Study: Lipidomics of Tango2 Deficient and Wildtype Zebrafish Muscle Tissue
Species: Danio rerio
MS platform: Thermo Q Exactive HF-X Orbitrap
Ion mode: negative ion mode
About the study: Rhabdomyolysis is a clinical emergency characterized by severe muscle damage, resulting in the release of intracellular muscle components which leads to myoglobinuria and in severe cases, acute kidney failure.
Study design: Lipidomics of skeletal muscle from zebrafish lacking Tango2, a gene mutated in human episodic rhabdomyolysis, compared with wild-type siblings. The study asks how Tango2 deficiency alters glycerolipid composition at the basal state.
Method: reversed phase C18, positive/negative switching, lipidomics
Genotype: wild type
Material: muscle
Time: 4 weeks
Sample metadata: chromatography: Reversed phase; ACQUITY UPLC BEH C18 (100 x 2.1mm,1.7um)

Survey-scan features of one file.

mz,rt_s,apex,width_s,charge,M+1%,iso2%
451.3439,137,4.3e5,31,-,-,-
351.2909,137,2.3e5,28,-,-,-
568.2698,138,1.2e6,35,1,37,-
221.1547,138,6.3e5,10,-,-,-
368.2894,138,4.3e5,23,-,-,-
583.4239,138,2.9e5,17,-,-,-
539.3966,138,2.8e5,45,-,-,-
311.2599,139,8.9e5,27,1,31,-
491.2580,139,5.6e5,25,-,-,-
589.3363,139,4.7e5,18,-,-,-
485.2802,139,4.1e5,14,-,-,-
205.1597,139,4.1e5,14,-,-,-
823.0765,139,3.7e5,42,-,-,-
427.3435,139,3.4e5,33,-,-,-
250.1451,139,3.3e5,13,-,-,-
533.3073,139,2.6e5,15,-,-,-
489.2788,141,3.2e6,13,1,28,-
327.2549,141,2.0e6,20,1,26,-
528.3107,141,1.2e6,20,1,38,-
538.3166,141,9.7e5,20,1,35,-
385.2967,141,6.1e5,11,-,-,-
386.2379,141,5.7e5,25,-,-,-
347.0119,141,3.7e5,52,-,-,-
457.2521,141,2.4e5,21,-,-,-
319.2278,141,2.4e5,17,-,-,-
381.3016,142,5.5e5,47,-,-,-
794.0770,142,3.0e5,82,-,-,-
253.2175,142,2.4e5,16,-,-,-
588.3327,143,1.5e6,20,-,-,-
367.2863,143,1.4e6,24,-,-,-
249.1501,143,1.3e6,18,1,17,-
218.9247,143,8.6e5,22,-,-,-
351.2215,143,6.3e5,24,-,-,-
303.2332,143,4.4e5,20,-,-,-
323.1900,143,3.6e5,23,-,-,-
481.2371,143,3.1e5,18,-,-,-
462.3001,143,2.5e5,14,-,-,-
381.2324,143,2.3e5,13,-,-,-
567.4286,143,2.2e5,25,-,-,-
478.2952,145,1.1e6,21,-,-,-
509.2684,145,4.2e5,17,-,-,-
353.2154,145,3.0e5,20,-,-,-
266.9869,145,2.4e5,18,-,-,-
863.5501,146,6.4e5,13,-,-,-
861.6192,146,2.5e5,11,-,-,-
218.9291,148,2.2e5,20,-,-,-
483.3703,149,4.0e5,41,-,-,-
450.2637,149,2.5e5,14,-,-,-
425.3285,151,1.0e6,38,1,30,-
552.2749,151,8.3e5,16,-,-,-
479.2988,151,2.7e5,20,-,-,-
461.0036,151,2.7e5,67,-,-,-
367.2164,151,2.5e5,13,-,-,-
279.2335,152,1.0e6,23,1,28,-
399.3120,152,4.2e5,30,-,-,-
474.1042,152,3.8e5,14,-,-,-
846.0830,152,2.9e5,20,-,-,-
341.0035,152,2.9e5,20,-,-,-
423.3491,152,2.6e5,10,-,-,-
1075.0784,152,2.6e5,21,-,-,-
313.2754,152,2.5e5,10,-,-,-
910.1451,152,2.1e5,9,-,-,-
500.2797,153,2.3e6,18,1,28,-
341.2703,155,8.9e5,21,1,25,-
542.3000,156,3.7e5,19,-,-,-
264.9906,156,2.2e5,13,-,-,-
863.6097,158,3.7e5,30,-,-,-
506.3174,158,2.6e5,13,-,-,-
420.9910,158,2.2e5,16,-,-,-
219.8455,159,7.5e5,44,-,-,-
466.2948,159,5.4e5,21,-,-,-
526.3167,159,5.2e5,13,-,-,-
628.0454,159,4.3e5,27,-,-,-
813.0728,159,3.0e5,11,-,-,-
579.0534,161,4.9e5,31,-,-,-
819.0811,161,3.4e5,20,-,-,-
476.2793,162,1.8e6,11,1,25,-
206.9727,162,3.7e5,64,-,-,-
325.2751,162,2.5e5,45,-,-,-
299.2594,163,5.3e5,39,-,-,-
838.0879,163,4.0e5,31,-,-,-
341.1960,165,3.8e5,25,-,-,-
434.0265,165,2.7e5,37,-,-,-
920.1684,166,3.8e5,91,-,-,-
417.2115,166,3.4e5,31,-,-,-
861.6192,166,2.6e5,14,-,-,-
533.3060,166,2.3e5,17,-,-,-
862.6080,168,9.3e5,30,-,-,-
863.5536,168,6.7e5,23,-,-,-
630.0452,168,5.0e5,150,-,-,-
257.8193,168,4.5e5,39,-,-,-
552.3331,168,3.9e5,32,-,-,-
245.0795,168,2.3e5,14,-,-,-
337.2064,169,1.3e6,27,1,19,-
590.3483,169,7.4e5,21,1,47,-
530.3266,169,6.4e5,20,-,-,-
362.2377,169,6.1e5,23,-,-,-
538.0944,169,4.9e5,21,-,-,-
503.1205,169,4.6e5,14,-,-,-
464.3154,169,4.5e5,20,-,-,-
509.3859,169,3.3e5,98,-,-,-
597.3068,169,2.7e5,13,-,-,-
614.3481,170,1.9e6,20,1,32,-
389.2568,170,2.3e5,17,-,-,-
626.0516,170,2.1e5,7,-,-,-
554.3268,172,1.1e6,21,1,38,-
735.2991,172,7.4e5,13,1,43,-
489.2786,173,9.8e5,13,-,-,-
465.3592,173,3.8e5,51,-,-,-
501.0161,173,2.6e5,18,-,-,-
536.0975,175,5.9e5,18,-,-,-
509.2902,175,5.8e5,20,-,-,-
427.0906,175,5.6e5,20,-,-,-
221.8424,175,5.3e5,39,-,-,-
307.1951,175,4.6e5,25,-,-,-
510.1487,175,4.4e5,17,-,-,-
492.3109,175,4.3e5,25,-,-,-
648.1133,175,3.9e5,17,-,-,-
429.0875,175,3.6e5,17,-,-,-
504.1142,175,2.6e5,14,-,-,-
266.9867,175,2.5e5,21,-,-,-
387.0245,175,2.4e5,54,-,-,-
520.1775,175,2.4e5,11,-,-,-
500.1203,176,2.2e6,20,1,33,67
1075.0781,176,2.7e5,17,-,-,-
863.5089,177,7.4e5,28,-,-,-
570.2849,177,3.3e5,51,-,-,-
391.0004,177,3.2e5,18,-,-,-
511.4007,177,2.8e5,11,-,-,-
398.3366,177,2.7e5,7,-,-,-
388.2536,179,8.9e5,14,-,-,-
502.2949,179,5.7e5,15,-,-,-
218.9284,179,5.0e5,14,-,-,-
651.0568,179,4.4e5,96,-,-,-
329.2490,179,3.9e5,21,-,-,-
411.3127,179,2.5e5,8,-,-,-
332.9971,179,2.4e5,18,-,-,-
526.2953,180,2.2e6,18,1,29,-
473.4649,180,3.9e5,15,-,-,-
483.2742,180,3.6e5,14,-,-,-
823.0769,180,2.4e5,8,-,-,-
403.0907,182,9.7e5,18,1,23,65
486.1488,182,6.9e5,19,-,-,-
638.1213,182,5.8e5,15,-,-,-
496.1780,182,3.4e5,14,-,-,-
240.9896,182,2.2e5,12,-,-,-
381.2325,183,9.0e5,15,-,-,-
514.0939,183,7.0e5,18,1,38,39
441.2221,183,2.5e5,14,-,-,-
476.1200,184,3.4e6,19,1,27,73
634.1261,184,1.3e6,22,1,51,99
480.1138,184,3.6e5,14,-,-,-
541.4124,184,2.6e5,10,-,-,-
608.1421,186,1.7e6,19,1,36,64
457.2518,186,1.7e6,18,1,46,-
512.0967,186,9.3e5,17,-,-,-
646.1159,186,9.3e5,19,1,45,-
953.5862,186,3.4e5,5,-,-,-
616.3640,186,2.6e5,14,-,-,-
644.1190,187,8.9e5,19,-,-,-
660.2181,187,4.8e5,19,-,-,-
235.9262,187,2.4e5,18,-,-,-
862.6067,188,9.4e5,9,1,36,-
379.3224,188,7.0e5,29,-,-,-
413.3280,188,4.5e5,36,-,-,-
521.0224,188,3.2e5,22,-,-,-
283.1108,190,7.5e5,9,-,-,-
1109.5852,190,6.3e5,7,-,-,-
425.2584,190,5.5e5,14,-,-,-
465.3186,190,4.0e5,14,-,-,-
398.3361,190,3.8e5,16,-,-,-
439.3437,190,3.7e5,55,-,-,-
395.3175,191,1.5e6,33,1,30,-
341.3067,191,3.3e5,15,-,-,-
461.0037,191,3.2e5,68,-,-,-
294.1828,191,2.4e5,9,-,-,-
218.9253,192,9.4e5,15,-,-,-
341.0037,192,3.0e5,14,-,-,-
469.2850,192,3.0e5,12,-,-,-
438.0413,192,2.8e5,12,-,-,-
248.9960,192,2.6e5,16,-,-,-
397.3331,194,1.1e6,19,-,-,-
566.1077,194,5.8e5,20,-,-,-
437.2471,194,4.2e5,15,-,-,-
497.3866,194,2.5e5,11,-,-,-
511.4014,195,4.0e5,44,-,-,-
436.0440,195,3.3e5,14,-,-,-
405.0162,195,2.5e5,36,-,-,-
539.3965,195,2.2e5,15,-,-,-
864.5231,197,2.8e5,29,-,-,-
823.0761,197,2.6e5,16,-,-,-
551.4331,197,2.3e5,24,-,-,-
353.2148,197,2.3e5,22,-,-,-
464.3154,198,1.4e6,19,-,-,-
911.5033,198,3.3e5,12,-,-,-
567.4284,198,2.4e5,37,-,-,-
281.2492,199,1.6e6,32,1,28,-
536.1648,199,1.1e6,19,-,-,-
275.2023,199,8.1e5,15,-,-,-
453.3595,199,7.3e5,28,-,-,-
524.3371,199,6.8e5,18,-,-,-
524.1403,199,4.3e5,22,-,-,-
441.3596,199,3.7e5,44,-,-,-
354.3100,199,3.5e5,24,-,-,-
297.1532,199,2.3e5,64,-,-,-
1466.9757,199,2.2e5,12,-,-,-
538.1618,201,5.4e5,15,-,-,-
517.2401,201,3.4e5,14,-,-,-
491.2401,201,3.0e5,7,-,-,-
544.3157,201,2.8e5,15,-,-,-
637.3083,202,1.6e6,11,1,43,-
255.2334,202,1.6e6,23,1,22,-
218.9211,202,1.2e6,18,-,-,-
862.6276,202,7.5e5,19,-,-,-
530.1304,202,7.2e5,15,-,-,-
447.1350,202,3.6e5,22,-,-,-
469.3910,202,3.5e5,40,-,-,-
1068.7270,202,3.4e5,9,-,-,-
485.3852,202,2.4e5,5,-,-,-
562.1128,203,1.9e6,20,1,29,92
546.1937,203,7.9e5,19,1,40,-
447.2759,203,6.0e5,13,-,-,-
411.3487,203,5.8e5,24,1,45,-
351.2214,203,5.0e5,20,-,-,-
888.0664,203,4.6e5,70,-,-,-
653.3021,203,2.6e5,20,-,-,-
529.3055,203,2.5e5,9,-,-,-
453.1069,205,1.6e6,22,1,26,60
427.3434,205,6.2e5,26,-,-,-
609.0347,205,4.5e5,62,-,-,-
351.2908,205,3.6e5,17,-,-,-
684.3079,205,3.5e5,22,-,-,-
355.3225,205,3.0e5,25,-,-,-
393.3384,205,2.5e5,19,-,-,-
367.0348,205,2.2e5,25,-,-,-
409.3332,206,1.7e6,22,1,28,-
920.1689,206,3.7e5,55,-,-,-
569.4436,206,3.4e5,23,-,-,-
411.0063,206,2.7e5,93,-,-,-
1075.0775,206,2.3e5,16,-,-,-
353.3069,207,1.3e6,26,-,-,-
698.2890,207,1.2e6,23,1,35,-
321.2111,207,1.1e6,23,-,-,-
651.2877,207,8.3e5,22,-,-,-
1307.5716,207,4.9e5,11,1,66,69
687.2650,207,4.3e5,19,-,-,-
795.2763,207,3.9e5,22,-,-,-
523.4016,207,3.6e5,66,-,-,-
612.0407,207,2.3e5,16,-,-,-
218.9164,209,6.6e5,30,-,-,-
525.4169,209,4.0e5,67,-,-,-
563.3632,209,3.4e5,16,-,-,-
980.6747,209,2.9e5,11,-,-,-
413.3645,209,2.5e5,11,-,-,-
288.2932,210,3.0e6,25,1,24,-
572.3852,210,8.2e5,20,-,-,-
301.6881,210,3.1e5,25,-,-,-
287.2864,210,2.4e5,16,-,-,-
512.3641,211,1.1e6,20,-,-,-
1013.7337,211,8.0e5,8,1,67,-
1006.6906,211,6.2e5,11,-,-,-
508.3324,211,4.9e5,24,-,-,-
481.0095,211,2.5e5,56,-,-,-
610.2052,213,5.7e5,19,-,-,-
1765.9557,213,3.4e5,31,-,-,-
266.9867,213,2.6e5,33,-,-,-
1566.9729,214,2.8e5,16,-,-,-
452.1200,215,6.9e5,11,-,-,-
863.6071,215,3.6e5,11,-,-,-
522.1936,217,4.9e5,17,-,-,-
455.1216,217,2.4e5,6,-,-,-
546.3212,218,1.2e6,19,1,27,-
512.1646,218,7.9e5,13,-,-,-
506.1304,218,4.6e5,11,-,-,-
542.1074,218,4.1e5,10,-,-,-
538.1126,220,1.4e6,14,1,30,83
429.1062,220,8.9e5,15,1,37,76
634.3748,220,7.3e5,21,1,46,-
993.6711,220,4.8e5,17,-,-,-
500.1406,220,2.8e5,14,-,-,-
575.3089,220,2.5e5,11,-,-,-
383.3178,221,1.2e6,11,1,24,-
537.3535,221,3.2e5,17,-,-,-
521.0226,221,2.5e5,32,-,-,-
387.0253,221,2.3e5,28,-,-,-
484.3328,222,2.1e6,18,-,-,-
574.3537,222,5.6e5,22,-,-,-
553.3271,222,5.6e5,17,-,-,-
592.3639,222,3.7e5,22,-,-,-
612.2020,222,3.3e5,6,-,-,-
543.2986,224,3.3e5,19,-,-,-
680.0295,224,2.4e5,17,-,-,-
218.9247,225,4.8e5,15,-,-,-
531.1521,225,2.3e5,6,-,-,-
301.2180,227,3.1e6,15,1,23,-
462.0602,227,2.8e6,15,1,23,83
466.0537,227,7.9e5,14,1,32,-
472.0887,227,4.0e5,10,-,-,-
464.3154,227,2.8e5,17,-,-,-
528.1520,228,8.7e5,10,1,35,-
401.1429,228,3.1e5,14,-,-,-
564.1295,228,3.1e5,6,-,-,-
474.0850,228,2.8e5,15,-,-,-
522.0713,228,2.4e5,7,-,-,-
423.3489,229,5.6e5,57,-,-,-
269.2489,229,3.2e5,31,-,-,-
864.5370,229,3.2e5,10,-,-,-
577.3765,229,3.1e5,17,-,-,-
1566.9722,229,2.2e5,7,-,-,-
332.9972,229,2.2e5,23,-,-,-
494.3265,231,3.0e6,18,1,36,-
554.3480,231,2.9e6,18,1,34,-
514.1126,231,1.5e6,11,1,34,102
467.3753,231,1.1e6,32,1,32,-
489.2789,231,7.6e5,9,1,35,-
283.1109,231,5.9e5,9,-,-,-
493.3913,231,4.1e5,14,-,-,-
823.0771,231,3.9e5,43,-,-,-
476.1401,231,3.9e5,14,-,-,-
509.3861,231,2.3e5,21,-,-,-
504.3111,231,2.2e5,20,-,-,-
405.1066,232,1.4e6,10,1,22,57
482.1299,232,6.4e5,8,-,-,-
488.1650,232,5.1e5,14,-,-,-
498.1937,232,3.8e5,17,-,-,-
440.1197,232,3.8e5,20,-,-,-
235.9263,232,2.4e5,13,-,-,-
864.5117,232,2.3e5,10,-,-,-
819.0812,234,3.6e5,205,-,-,-
297.1530,234,2.9e5,23,-,-,-
466.3312,235,7.9e5,20,1,37,-
518.1067,235,3.9e5,17,-,-,-
450.0856,235,3.9e5,14,-,-,-
526.3530,237,4.6e5,17,-,-,-
500.0686,237,3.4e5,14,-,-,-
442.1165,237,3.3e5,16,-,-,-
425.2586,237,2.4e5,17,-,-,-
421.1080,238,2.8e5,8,-,-,-
539.4335,238,2.2e5,14,-,-,-
377.1437,239,1.6e6,16,1,35,-
390.2692,239,4.0e5,18,-,-,-
396.1171,239,4.0e5,13,-,-,-
413.1936,239,2.8e5,13,-,-,-
551.4335,239,2.4e5,23,-,-,-
245.0797,239,2.2e5,41,-,-,-
442.0536,241,1.9e6,17,1,31,13
277.2180,241,1.5e6,14,1,21,-
448.0883,241,8.5e5,11,-,-,-
863.5543,241,6.0e5,32,-,-,-
498.0713,241,5.6e5,16,-,-,-
403.0907,241,3.6e5,7,-,-,-
367.3222,241,3.5e5,27,-,-,-
462.1405,241,3.1e5,11,-,-,-
568.1232,241,3.1e5,14,-,-,-
468.1467,241,2.7e5,8,-,-,-
379.3227,241,2.5e5,10,-,-,-
419.3035,241,2.4e5,17,-,-,-
532.1455,242,5.2e5,6,-,-,-
436.0641,242,4.8e5,14,-,-,-
365.2372,242,3.1e5,6,-,-,-
423.1088,242,2.6e5,13,-,-,-
395.3170,242,2.5e5,10,-,-,-
326.1880,242,2.5e5,10,-,-,-
567.4283,242,2.4e5,11,-,-,-
432.1241,242,2.1e5,61,-,-,-
436.2844,244,1.7e6,16,1,24,-
466.2949,244,1.3e6,19,1,26,-
504.1515,244,1.2e6,17,-,-,-
564.1291,244,9.5e5,19,1,38,103
439.3801,244,5.7e5,57,1,38,-
599.3240,244,4.8e5,17,-,-,-
397.3328,244,4.3e5,29,-,-,-
507.4070,244,2.2e5,13,-,-,-
323.0129,244,2.1e5,20,-,-,-
789.5004,245,1.5e6,11,1,69,21
506.1482,245,6.1e5,17,1,40,-
463.3037,245,3.8e5,13,-,-,-
864.5423,247,3.2e5,7,-,-,-
560.0423,247,3.2e5,23,-,-,-
796.0860,247,2.3e5,9,-,-,-
246.9998,248,2.8e5,14,-,-,-
438.2998,250,3.9e5,13,-,-,-
219.8916,250,3.2e5,23,-,-,-
535.4380,250,3.1e5,17,-,-,-
553.4490,250,2.3e5,40,-,-,-
228.9895,250,2.1e5,12,-,-,-
531.3008,251,7.5e5,7,-,-,-
1365.9814,251,4.3e5,92,-,-,-
548.2087,251,3.0e5,13,-,-,-
221.8888,251,2.2e5,13,-,-,-
462.3003,252,9.8e5,19,-,-,-
455.1223,252,8.1e5,17,-,-,-
863.5059,252,6.3e5,22,-,-,-
283.2434,252,5.7e5,15,-,-,-
457.1193,252,5.5e5,17,-,-,-
538.1808,252,3.4e5,16,-,-,-
299.2596,252,3.4e5,51,-,-,-
542.1258,252,3.4e5,17,-,-,-
431.0123,252,3.1e5,10,-,-,-
501.0161,252,2.6e5,50,-,-,-
